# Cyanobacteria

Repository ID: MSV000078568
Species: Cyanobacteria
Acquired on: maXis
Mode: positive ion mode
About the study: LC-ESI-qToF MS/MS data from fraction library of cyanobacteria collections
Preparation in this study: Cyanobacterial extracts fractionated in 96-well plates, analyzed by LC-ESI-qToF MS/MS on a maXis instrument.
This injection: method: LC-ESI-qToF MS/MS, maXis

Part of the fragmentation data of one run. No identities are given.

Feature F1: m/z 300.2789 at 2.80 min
# mz	abundance
300.2770	100
140.1434	10
162.9728	8
235.1646	7
219.1005	6
220.1021	4
240.9884	3
141.1473	3
193.1206	2
244.9414	2
263.7338	2
264.7430	2
222.1097	2
245.2156	2
283.1228	2
159.1245	2
246.9328	2
281.0655	2
182.1190	2
260.2462	2
282.1893	2
291.7589	2

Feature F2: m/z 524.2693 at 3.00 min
# mz	abundance
524.2671	100
360.1994	17
378.2109	16
522.2868	12
380.1985	9
506.2455	9
522.2421	8
166.0675	7
194.0953	7
313.1190	6
162.0982	6
140.0546	6
187.1135	6
371.2561	6
351.1574	5
147.1229	5
256.0730	5
306.1370	5
151.0817	5
304.8951	5
323.1579	5
99.0418	5

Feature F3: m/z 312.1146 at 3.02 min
# mz	abundance
312.1124	100
127.1166	10
292.1130	9
260.0918	8
245.1093	8
297.1222	8
163.0420	8
235.1298	7
310.1545	7
139.1092	7
158.0640	7
149.1260	6
165.0431	6
282.0552	6
197.9936	6
203.0723	6
213.0186	6
240.9332	6
277.9622	6
118.0072	6
232.0424	6
234.1573	5

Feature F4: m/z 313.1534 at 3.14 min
# mz	abundance
313.1519	100
311.1670	9
311.2843	6
240.1030	6
256.1876	5
157.8090	5
163.1107	5
190.0433	5
241.0662	5
263.9256	4
125.0584	4
187.1516	4
260.2492	4
272.1004	4
232.9195	4
151.1135	4
166.0854	4
235.0489	4
254.9626	4
262.8952	4
297.0503	4
233.0927	4

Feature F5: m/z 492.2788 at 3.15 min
# mz	abundance
492.2780	100
346.2186	39
347.2213	21
328.2075	16
166.0675	10
171.1950	9
115.0575	8
358.1851	8
230.1998	8
293.1288	8
304.1621	7
377.0074	7
140.0510	7
350.9308	7
428.1934	7
97.0043	7
112.9812	7
342.9301	6
178.9633	6
219.1006	6
470.7652	6
143.0809	6

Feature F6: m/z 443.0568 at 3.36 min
# mz	abundance
140.0527	100
443.0533	69
441.0567	50
425.0478	29
173.0767	28
427.0598	26
428.0637	17
175.0148	16
142.0497	13
424.0596	13
426.0472	12
183.0576	10
413.1575	10
141.0550	9
237.0996	8
375.0473	8
175.0868	8
301.2020	8
423.0446	8
122.9761	8
233.0109	8
252.0792	7

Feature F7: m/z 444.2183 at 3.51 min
# mz	abundance
444.2159	100
140.0528	58
427.0608	41
157.0790	23
183.0576	23
425.0636	20
428.0604	16
426.0652	12
237.1038	11
429.0502	10
142.0460	8
410.3649	8
441.2875	8
389.0910	7
158.0842	7
388.9567	6
184.0578	5
313.0250	5
342.1418	5
288.9391	5
249.0450	5
428.2058	5

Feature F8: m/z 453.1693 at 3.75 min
# mz	abundance
453.1666	100
112.0222	8
451.2101	7
331.2011	5
451.0427	5
152.0029	5
415.0710	5
258.2031	4
278.2112	4
201.1371	4
373.9991	4
450.2122	4
236.0586	4
373.2105	4
226.9861	4
372.0310	4
178.0751	4
286.0133	4
302.1038	4
374.9080	4
404.8599	4
343.0222	4

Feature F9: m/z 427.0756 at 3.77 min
# mz	abundance
427.0775	100
140.0517	83
391.1005	26
270.9944	21
393.1046	18
273.0077	14
396.1824	14
164.0705	13
409.0529	13
407.0477	11
183.0764	11
243.0512	11
172.9491	10
289.9211	10
298.8644	9
134.0990	9
216.1354	9
220.9281	9
242.9891	9
271.0411	9
237.0230	9
124.9917	9

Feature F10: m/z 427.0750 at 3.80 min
# mz	abundance
427.0741	100
140.0529	70
391.0998	31
273.0000	24
425.0620	20
236.0217	20
409.0532	20
131.0275	19
141.0556	18
240.9957	15
425.1812	15
83.8681	15
358.2036	15
146.9312	14
371.0870	14
288.9245	13
382.0631	13
319.1469	13
181.0406	12
361.1591	12
172.9371	12
174.9335	12

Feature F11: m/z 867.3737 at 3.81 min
# mz	abundance
453.1663	100
437.1927	57
454.1715	30
455.1681	16
438.1971	13
456.1656	6
455.0840	5
796.3804	5
149.9413	5
529.2629	5
135.0061	5
310.9471	5
458.1972	5
324.8998	4
455.2888	4
453.2997	4
453.0992	4
453.2365	4
220.9989	4
330.2092	4
441.2895	4
453.3534	4

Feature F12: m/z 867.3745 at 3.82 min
# mz	abundance
453.1663	100
437.1904	43
454.1696	31
455.1674	19
438.1943	12
456.1663	6
439.2065	4
226.9528	4
358.2750	3
296.2717	3
429.9037	3
527.1859	2
290.2222	2
437.7551	2
600.8889	2
441.2850	2
739.2172	2
779.8193	2
307.8766	2
447.0441	2
440.8545	2
642.3723	2

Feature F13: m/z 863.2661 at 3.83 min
# mz	abundance
453.1649	100
437.1920	79
438.1961	49
454.1677	14
453.2284	13
455.1588	8
413.2318	6
273.0003	6
749.4907	6
434.2973	6
577.1490	6
449.0831	5
579.1063	5
439.2055	5
556.7205	5
300.8835	5
355.6803	5
158.8305	5
319.1957	5
566.7300	5
845.4438	5
191.0321	5

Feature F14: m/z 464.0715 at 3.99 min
# mz	abundance
464.0709	100
428.0973	40
430.0902	26
112.0208	14
429.0922	13
462.2036	12
431.0982	10
153.1019	9
223.1420	9
417.0447	8
457.9041	8
192.0821	8
444.8974	8
152.0571	8
164.1063	8
143.0692	7
152.0016	7
428.1774	7
450.1491	7
181.0409	7
244.9726	7
324.8107	7

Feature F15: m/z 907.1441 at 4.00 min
# mz	abundance
464.0694	100
466.0700	96
428.0922	48
468.0613	47
465.0737	43
467.0699	26
430.0912	25
429.0960	22
431.0894	15
432.0799	15
377.3092	12
251.0816	12
469.0685	11
331.1472	8
726.2783	8
701.8307	8
310.0638	7
316.7902	7
327.1248	7
816.8437	7
297.0987	7
293.2007	7

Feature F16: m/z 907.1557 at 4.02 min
# mz	abundance
464.0710	100
466.0665	98
428.0928	67
468.0630	57
430.0896	40
465.0734	20
467.0742	16
429.0959	12
431.0783	9
165.0587	8
315.0497	8
837.9969	8
288.0772	8
351.2844	8
803.8467	7
223.1416	7
293.1291	7
285.1492	7
265.9733	7
379.9193	7
860.4188	7
143.0620	7

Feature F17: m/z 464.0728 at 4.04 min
# mz	abundance
464.0706	100
428.0942	34
430.0904	20
420.2214	9
462.2050	9
211.1786	8
235.0968	8
379.1753	8
184.0474	8
262.9150	8
411.3823	7
193.0793	7
377.1936	7
426.9185	7
427.0756	7
427.1077	7
112.0209	7
218.9067	7
425.0814	7
402.2100	7
442.1691	6
383.1114	6

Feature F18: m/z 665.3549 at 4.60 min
# mz	abundance
665.3501	100
580.2751	12
226.9411	11
568.2900	10
410.2172	9
579.2747	9
624.4911	9
585.9544	8
419.0341	8
627.0302	8
326.1605	8
534.2889	8
581.2932	7
135.0016	7
362.1170	7
325.2553	7
650.9011	7
468.9317	7
624.7597	7
133.9791	6
262.1180	6
465.0651	6

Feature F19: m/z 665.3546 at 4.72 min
# mz	abundance
665.3513	100
579.2733	24
482.2310	12
568.2918	10
483.2328	7
637.3529	7
580.2794	6
496.2727	6
410.2075	5
497.2853	4
485.2387	4
361.2232	3
351.1941	3
502.8203	3
569.2880	3
182.1293	3
266.0992	3
282.1719	3
370.1901	3
472.2339	3
654.5612	3
581.8828	3

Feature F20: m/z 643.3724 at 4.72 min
# mz	abundance
643.3685	100
284.1474	46
170.0798	37
341.2030	20
269.1837	13
615.3702	12
226.1101	12
315.2022	12
142.0871	11
188.0936	11
275.1750	10
161.1111	9
220.9307	9
258.1629	9
496.2955	9
310.1963	9
154.1249	8
361.3140	8
218.1410	8
111.0788	8
230.1520	8
212.1260	7

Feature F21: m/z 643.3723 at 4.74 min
# mz	abundance
643.3692	100
170.0802	33
284.1499	19
341.2066	18
369.2030	14
258.1473	13
142.0873	10
259.1792	10
315.1960	9
468.3045	8
111.0833	8
480.3568	7
395.2344	7
595.9283	7
171.0856	7
285.1467	7
146.0605	7
219.1418	7
173.0227	6
319.1996	6
615.3715	6
143.0951	6

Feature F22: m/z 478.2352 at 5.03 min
# mz	abundance
478.2340	100
316.2261	1
97.0651	1
460.4415	1
390.2376	1
475.2021	1
276.9315	1
398.8875	1
452.0244	1
476.2299	1
476.3135	1
456.9164	1
447.2260	1
141.0551	1
237.1027	1
461.1293	1
292.0771	1
350.6952	1
472.7686	1
285.8688	1
412.8242	1
437.2273	1

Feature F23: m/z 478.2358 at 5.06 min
# mz	abundance
478.2332	100
462.5233	1

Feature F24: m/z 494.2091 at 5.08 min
# mz	abundance
494.2062	100
288.9186	12
188.0813	7
467.8809	6
292.9041	6
424.1835	5
225.0294	4
355.8837	4
426.0507	4
383.9254	4
492.2644	4
177.1098	4
319.2212	4
429.1084	4
430.8500	4
477.2826	4
492.1982	4
469.1129	4
143.0619	4
491.1557	4
199.0595	4
418.8877	4

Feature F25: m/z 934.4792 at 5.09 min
# mz	abundance
478.2319	100
480.2330	56
479.2365	50
481.2374	10
875.4052	7
478.1221	7
834.2501	7
478.8317	6
482.2162	6
494.2005	6
828.7635	6
724.0215	5
206.8335	5
216.9232	5
811.7375	5
410.7280	5
740.8429	5
129.9848	5
414.2731	5
401.2241	5
478.3689	5
483.1268	5

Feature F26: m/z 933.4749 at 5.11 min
# mz	abundance
478.2328	100
480.2294	43
479.2368	31
481.2313	7
306.1580	3
479.3198	3
857.4380	3
192.0682	3
420.2658	3
834.3423	3
480.5013	3
580.1617	3
614.7714	3
865.1072	3
330.9262	3
350.8033	3
427.2306	3
475.9357	3
482.2567	3
483.2363	3
820.0491	3
857.9918	3

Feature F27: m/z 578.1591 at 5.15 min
# mz	abundance
578.1561	100
576.1588	91
540.1815	16
542.1772	14
541.1861	10
543.1829	7
417.2006	4
544.1942	3
545.1851	3
308.0525	3
359.1790	3
402.1913	2
308.7159	2
234.1502	2
575.8552	2
217.0038	2
433.9001	2
354.9945	2
120.9967	2
236.9709	2
370.2254	2
537.7637	2

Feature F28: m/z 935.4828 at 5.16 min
# mz	abundance
478.2331	100
479.2369	44
480.2288	38
481.2325	17
482.2369	5
857.3098	3
229.0057	3
294.8934	3
612.0652	2
478.0569	2
578.1500	2
466.8182	2
500.9665	2
580.1521	2
477.0218	2
480.2985	2
478.5338	2

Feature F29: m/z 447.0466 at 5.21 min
# mz	abundance
188.0524	100
219.0945	61
134.0955	32
447.0477	17
220.0987	14
225.0258	11
260.0079	10
287.9648	9
126.9863	9
186.0335	9
187.0433	8
173.0289	8
279.1974	8
156.0758	8
335.2513	8
412.0348	7
188.0016	7
220.9423	7
444.2748	7
221.0912	7
365.1491	6
445.2416	5

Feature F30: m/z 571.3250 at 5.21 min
# mz	abundance
540.1815	100
569.3087	31
206.9675	17
223.0953	17
411.9015	17
279.2340	17
143.0618	16
147.9953	16
249.1418	16
321.1613	16
364.1490	16
431.9112	16
209.9301	15
524.8255	15
109.0492	15
571.3251	14
142.0872	14
236.1009	14
335.2222	14
443.9309	14
354.8922	13
149.0262	13

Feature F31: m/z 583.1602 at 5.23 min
# mz	abundance
580.1526	100
581.1559	29
542.1762	14
545.1771	11
544.1804	11
543.1776	8
546.1661	6
194.1199	6
583.1523	6
152.1524	6
112.0251	5
208.1692	5
524.1742	5
189.0539	5
250.0948	5
251.9900	5
579.1613	5
195.0472	5
179.1202	4
310.0622	4
457.2729	4
252.0880	4

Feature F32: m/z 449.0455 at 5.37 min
# mz	abundance
188.0515	100
134.0956	61
219.0954	47
189.0528	20
190.0404	18
447.0444	16
449.0426	14
222.0860	13
182.9765	12
173.0776	11
135.1032	11
245.9731	11
184.0577	10
225.0201	10
406.1541	10
186.0386	10
380.8309	10
220.0982	10
408.1217	10
61.9800	9
154.0586	9
187.0412	9

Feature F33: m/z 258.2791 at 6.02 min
# mz	abundance
258.2786	100
256.2992	26
175.9964	4
240.1494	3
107.9610	3
240.2669	3
179.9632	3
74.0625	3
207.1788	3
133.0983	3
190.1697	3
201.2473	3
215.9131	3
196.1693	3
159.9968	2
256.2621	2

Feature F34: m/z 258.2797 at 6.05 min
# mz	abundance
258.2799	100
256.3005	41
189.1638	10
256.2627	7
242.0934	6
201.1880	6
113.1315	6
170.0876	6
240.0631	6
133.1006	5
221.0258	5
211.2072	5
218.9342	5
238.9240	5
215.1447	5
125.0741	5
208.1754	4
148.0418	4
219.1038	4
107.0819	4
189.0926	4
206.1158	4

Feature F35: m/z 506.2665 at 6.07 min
# mz	abundance
506.2655	100
192.0985	9
133.0891	8
371.1619	8
504.2955	7
432.3343	6
424.1834	6
345.9072	6
440.1660	5
178.1097	5
388.8076	5
409.2167	5
433.0422	5
496.8145	5
164.1087	5
422.1486	5
243.1163	4
433.7425	4
271.1591	4
462.1298	4
307.7968	4
388.2152	4

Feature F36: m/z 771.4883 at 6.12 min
# mz	abundance
771.4843	100
768.3719	13
325.0825	6
766.5208	6
769.3719	6
460.4063	6
166.9353	6
450.6830	6
768.5399	5
176.0621	5
707.2701	5
379.8602	5
362.9296	5
337.2771	5
506.2625	4
307.0355	4
556.2542	4
226.9530	4
288.9216	4
570.9879	4
624.2862	4
733.2173	4

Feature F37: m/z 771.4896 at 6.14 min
# mz	abundance
771.4879	100
768.3661	9
769.3728	6
297.1362	4
248.2229	4
707.7693	4
243.9440	4
378.8764	3
419.1892	3
371.1625	3
424.9052	3
524.1569	3
226.9521	3
481.3436	3
268.9645	3
498.1150	3
527.7628	3
768.5112	3
769.5285	3
243.1287	3
700.0335	3
321.2371	3

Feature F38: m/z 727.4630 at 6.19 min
# mz	abundance
727.4583	100
226.9490	3
172.0580	3
638.7663	2
676.0091	2
725.3014	2
169.1258	2
353.2189	2
610.9178	2
611.8036	2
654.2513	2
525.1639	2
587.6685	2
631.5484	2
520.9808	2
725.3711	2
301.1670	2
302.1348	2
441.3064	2
656.2535	2
265.9632	2
530.8073	2

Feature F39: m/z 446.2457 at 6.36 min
# mz	abundance
446.2421	100
443.2783	5
443.1819	4
251.1414	4
365.1192	4
444.3349	4
210.1095	3
292.9587	3
360.0447	3
443.3076	3
437.3396	3
132.9835	3
319.1715	3
365.0470	3
319.8011	3
426.3465	3

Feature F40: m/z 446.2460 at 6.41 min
# mz	abundance
446.2437	100
188.0550	1

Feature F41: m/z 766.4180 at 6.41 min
# mz	abundance
766.4136	100
628.8708	8
366.3218	7
129.9848	7
133.0868	7
488.2717	7
192.1095	7
421.0412	7
437.1813	6
628.9307	6
199.0903	6
629.8594	6
668.3983	6
134.0990	6
533.2719	6
591.0704	6
750.7184	6
296.7795	6
266.1192	5
724.3535	5
480.8458	5
682.8522	5

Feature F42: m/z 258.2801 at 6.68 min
# mz	abundance
258.2770	100
256.2657	13
256.1894	7
198.9132	6
241.8020	6
227.0729	6
165.1172	5
97.0983	5
240.2725	4
211.0970	4
179.9630	4
219.0977	4
256.2936	4
135.0824	4
195.1223	4
196.0966	4
90.9961	4
161.1289	4
225.1814	4

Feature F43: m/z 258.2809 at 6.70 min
# mz	abundance
258.2784	100
164.1544	7
187.1704	7
239.1630	7
117.0922	6
119.0819	6
125.0961	6
211.1229	6
129.0898	6
240.2353	6
256.2595	6
97.1002	5
202.9190	5
157.8138	5
193.0123	5
179.1708	5
240.2662	5

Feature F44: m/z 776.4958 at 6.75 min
# mz	abundance
776.4888	100
288.9135	13
772.4745	12
700.2581	10
315.1759	10
456.3240	9
325.0644	9
380.1354	8
696.9755	8
349.8524	7
435.1601	7
291.1925	7
473.8611	7
420.8890	7
569.2388	7
721.9539	7
343.1284	7
360.9279	7
583.0351	7
291.2333	6
773.4867	4

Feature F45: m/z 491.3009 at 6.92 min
# mz	abundance
491.2973	100
489.1866	5
288.9171	4
459.7324	3
467.6868	3
249.1580	3
323.2053	3
113.0213	3
198.0917	3
426.0421	3
238.9171	3
376.8256	3
155.0657	3
125.0205	3
317.1689	3
374.9349	3
380.1788	3
356.9054	3
111.0438	2
339.2542	2
410.1511	2
488.3990	2

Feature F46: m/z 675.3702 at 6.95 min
# mz	abundance
349.1783	100
350.1831	24
348.2823	10
414.3015	10
129.9848	9
512.1245	9
265.9699	9
552.2927	9
291.2375	8
350.8878	8
351.1802	8
151.0695	8
175.1420	8
183.0979	8
296.8447	8
158.9713	8
432.3262	8
469.9195	8
183.0495	7
351.2918	7
563.0793	7
351.2470	7

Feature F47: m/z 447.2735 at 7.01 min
# mz	abundance
447.2713	100
444.2544	11
365.9188	9
141.1612	9
387.2232	8
219.0995	8
220.9426	8
381.8607	8
134.1103	8
441.2684	7
135.0963	7
309.9896	7
331.0632	7
364.0507	7
220.1002	7
261.8890	7
365.1870	7
219.2418	6
188.0562	6
286.2150	6
335.1381	6
178.8859	6

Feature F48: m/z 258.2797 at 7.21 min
# mz	abundance
258.2789	100
219.0961	13
130.0797	12
246.7475	10
214.8522	10
153.0152	9
256.2682	9
256.1264	9
179.0800	8
240.2659	8
198.9325	8
120.9942	7
193.1227	7
220.0999	7
211.1863	6
232.9281	6

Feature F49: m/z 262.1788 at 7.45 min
# mz	abundance
262.1785	100
258.2810	21
219.8994	11
240.1273	10
172.0291	9
259.2822	9
190.9468	9
181.1556	9
211.0216	9
193.0012	9
194.9304	8
235.0715	8
218.0939	8
236.9458	8
259.1166	7
194.0145	7
137.9098	7
220.1031	6

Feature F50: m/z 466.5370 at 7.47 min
# mz	abundance
466.5339	100
463.7779	29
463.2915	19
242.2941	14
141.0359	11
329.2440	10
422.9374	9
233.9895	9
245.1589	9
381.3201	9
429.2642	9
215.1296	8
221.1318	8
262.9205	8
327.9452	8
464.2643	8
318.1120	8
424.1416	8
425.2367	8
262.1820	8
264.9349	8
422.8514	8

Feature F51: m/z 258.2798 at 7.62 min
# mz	abundance
258.2797	100
256.2629	78
65.9948	9
130.0415	6
162.1463	6
173.1328	6
107.9673	6
145.1021	6
121.0974	5
240.2635	5
228.2263	5
256.0890	5
196.1861	5
246.1514	5
198.8602	5
214.9199	5
172.1678	5
219.1008	4
130.1210	4

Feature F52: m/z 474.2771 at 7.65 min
# mz	abundance
474.2766	100
221.1558	10
441.7705	10
224.9128	8
117.0686	8
255.1754	8
380.7727	7
384.1668	7
356.9956	7
276.2691	7
437.2351	7
221.1291	7
158.9586	6
199.0228	6
397.2272	6
401.9057	6
472.2711	6

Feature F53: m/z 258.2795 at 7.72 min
# mz	abundance
258.2798	100
256.2627	79
219.0976	16
256.3032	15
237.0441	9
199.9729	9
155.1400	9
193.9121	9
180.0458	8
195.9044	8
141.1660	8
243.9298	8
201.0720	7
198.1561	7
129.9529	6
225.9556	6
237.1514	6
256.1264	5

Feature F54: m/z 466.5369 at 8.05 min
# mz	abundance
466.5348	100
463.2859	9
464.2696	9
382.1482	5
107.9690	5
330.9325	5
332.9522	4
411.8208	4
464.7852	4
194.0782	4
342.1227	4
463.7712	4
449.7916	4
421.1382	4
421.3587	4
226.9466	4
338.2023	4
247.0227	3
336.2105	3
420.8523	3
450.3828	3
423.0150	3

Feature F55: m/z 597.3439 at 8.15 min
# mz	abundance
597.3356	100
595.3781	35
403.2191	7
327.9416	7
430.4526	6
479.9463	6
449.2433	6
554.4780	6
320.8833	6
554.2952	6
275.0990	6
283.1590	6
354.8925	6
457.8731	6
532.3852	6
551.9408	6
594.8641	5
231.0609	5
405.2599	5
461.0215	5
588.8118	5
418.9276	5

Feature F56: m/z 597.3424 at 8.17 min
# mz	abundance
597.3353	100
595.3830	21
526.2311	10
364.1531	9
386.1937	8
180.0830	8
373.2637	8
482.8633	7
480.1818	7
313.2710	7
581.4122	7
264.2712	7
281.2432	7
285.9893	7
373.9831	7
553.3116	7
226.9557	6
554.8577	6
486.2719	6
216.0870	6
485.2103	6
490.0095	6

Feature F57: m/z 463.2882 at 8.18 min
# mz	abundance
443.2396	100
288.1644	90
264.9349	88
219.0905	86
461.3315	81
353.2072	78
196.1383	76
380.8500	76
214.9078	75
134.0987	71
240.1458	71
452.7938	71
301.9235	70
243.2803	66
381.1219	66
395.4121	66
459.3436	66
211.2096	63
448.2905	61

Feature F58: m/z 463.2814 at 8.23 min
# mz	abundance
137.1233	100
323.7168	94
394.7001	94
417.8936	79
164.1044	77
395.1826	73
127.1412	71
437.2639	71
393.2187	67

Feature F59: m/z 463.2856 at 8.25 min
# mz	abundance
378.0745	100
324.8855	98
383.1727	98
461.1801	98
221.1409	96
144.0347	94
357.0971	90
208.9943	87
260.1528	85
363.2463	85
282.8981	79
201.8885	77
289.1013	75
365.1568	75
393.2101	75
460.5434	73
461.0903	73
461.2795	69

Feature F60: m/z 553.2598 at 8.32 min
# mz	abundance
553.2564	100
551.3510	39
119.0864	9
419.1938	9
226.9479	8
201.0720	5
521.8304	5
265.9631	5
285.1139	5
288.9232	5
536.4207	5
550.2617	5
284.0944	4
534.2471	4
294.9442	4
312.1485	4
495.0807	4
520.5582	4
298.0869	4
379.2828	4
496.2151	4
216.9200	4
